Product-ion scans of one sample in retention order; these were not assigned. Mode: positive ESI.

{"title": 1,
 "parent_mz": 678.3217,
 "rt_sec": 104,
 "MZ": [147.0499,235.0647,244.1123,245.1156,261.1071,294.1056,304.0911,305.0927,322.1027,323.1060,389.1852,407.1960,408.1985,417.1815,418.1845,435.1922,436.1953,678.3217],
 "RelativeIntensity": [15,34,100,13,9,9,56,12,75,14,20,28,8,47,11,52,11,40]}

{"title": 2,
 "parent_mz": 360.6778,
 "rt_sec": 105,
 "MZ": [70.0266,84.0451,86.0609,110.0393,116.0398,129.0734,156.0518,166.0364,176.0953,197.1075,207.1310,226.1006,235.1009,251.1338,289.1443,335.0806,337.1394,355.1522],
 "RelativeIntensity": [15,20,12,100,60,80,15,13,33,14,10,25,15,15,15,13,12,11]}

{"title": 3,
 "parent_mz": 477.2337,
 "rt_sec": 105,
 "MZ": [70.0265,124.0090,136.0478,144.0544,150.0288,151.0362,157.0719,167.0578,168.0416,183.1271,185.0695,214.0335,217.0994,229.1367,230.1399,249.0734,283.0917],
 "RelativeIntensity": [10,4,5,5,33,39,29,4,20,9,6,29,5,100,13,15,24]}

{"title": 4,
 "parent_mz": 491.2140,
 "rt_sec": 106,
 "MZ": [70.0263,110.0398,116.0396,120.0511,129.0737,171.0528,182.0219,183.1263,217.1148,229.1364,230.1391,244.1127,245.1132,261.1090,263.0541,341.1710,360.6784,361.1806],
 "RelativeIntensity": [18,19,26,12,18,23,64,12,9,100,16,22,9,11,13,14,20,9]}

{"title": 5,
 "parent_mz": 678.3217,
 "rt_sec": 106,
 "MZ": [147.0502,235.0650,244.1120,245.1145,294.1063,304.0918,305.0944,322.1031,323.1064,357.2028,389.1840,407.1965,408.2001,417.1814,418.1856,435.1919,436.1961,678.3204],
 "RelativeIntensity": [17,36,100,9,9,65,10,76,13,8,23,32,9,42,11,56,14,44]}

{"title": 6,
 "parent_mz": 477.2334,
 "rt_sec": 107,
 "MZ": [70.0262,74.0223,124.0094,136.0473,150.0285,151.0361,152.0406,157.0715,168.0417,183.1271,185.0700,214.0333,217.0992,229.1364,230.1396,249.0739,283.0914],
 "RelativeIntensity": [10,4,6,4,36,41,5,32,26,9,5,31,5,100,17,18,18]}

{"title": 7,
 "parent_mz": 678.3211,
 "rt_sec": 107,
 "MZ": [147.0506,235.0645,244.1119,245.1143,294.1078,304.0920,305.0938,322.1031,323.1062,357.2046,389.1847,407.1974,408.1986,417.1814,418.1820,435.1931,436.1963,678.3221],
 "RelativeIntensity": [14,33,100,11,9,58,13,74,13,7,20,37,9,51,10,58,16,47]}

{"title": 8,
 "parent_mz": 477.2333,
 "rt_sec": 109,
 "MZ": [70.0263,120.0503,136.0480,150.0287,151.0360,152.0389,157.0712,167.0563,168.0411,183.1264,185.0707,188.0150,214.0336,217.0977,229.1364,230.1391,249.0735,283.0913],
 "RelativeIntensity": [10,4,5,34,42,5,33,5,25,10,8,5,28,7,100,15,18,14]}

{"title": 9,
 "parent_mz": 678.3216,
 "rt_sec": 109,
 "MZ": [147.0497,235.0645,244.1122,245.1151,294.1061,304.0916,305.0940,322.1030,323.1056,357.2038,389.1852,407.1954,408.1981,417.1812,418.1833,435.1925,436.1957,678.3209],
 "RelativeIntensity": [14,40,100,15,8,69,10,91,14,8,22,39,10,51,11,59,14,49]}

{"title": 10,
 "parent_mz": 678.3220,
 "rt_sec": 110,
 "MZ": [147.0498,235.0650,244.1120,245.1149,294.1052,304.0915,305.0936,322.1036,323.1069,357.2036,389.1854,407.1969,408.1993,417.1816,418.1833,435.1919,436.1949,678.3210],
 "RelativeIntensity": [16,40,100,15,11,67,16,89,16,8,23,41,8,51,14,63,20,56]}

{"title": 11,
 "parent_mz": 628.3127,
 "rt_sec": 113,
 "MZ": [70.0265,84.0441,104.0210,129.0732,130.0590,147.0863,226.1363,238.0991,244.1164,244.1484,245.1511,314.1042,315.1092,315.1906,360.6789,385.1468,625.0383,628.3118],
 "RelativeIntensity": [5,4,14,13,4,15,16,5,5,100,14,35,6,11,4,5,4,69]}

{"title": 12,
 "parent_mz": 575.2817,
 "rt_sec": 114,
 "MZ": [70.0266,120.0507,129.0738,213.1048,216.0785,217.1135,226.1006,244.1126,245.1111,261.1098,279.1193,281.1824,299.1941,317.0812,331.1505,428.2069,429.2124,575.2803],
 "RelativeIntensity": [28,42,31,20,16,83,40,16,60,16,41,18,22,20,69,100,34,28]}

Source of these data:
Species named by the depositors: Skin microbe isolates
Mass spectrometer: impact HD
Material: culture extract of skin isolate
Extract: SPE HLB, 100% MeOH elution
Medium: TSB
Setting: human skin isolate
Dataset: Human Skin Microbiome Isolates
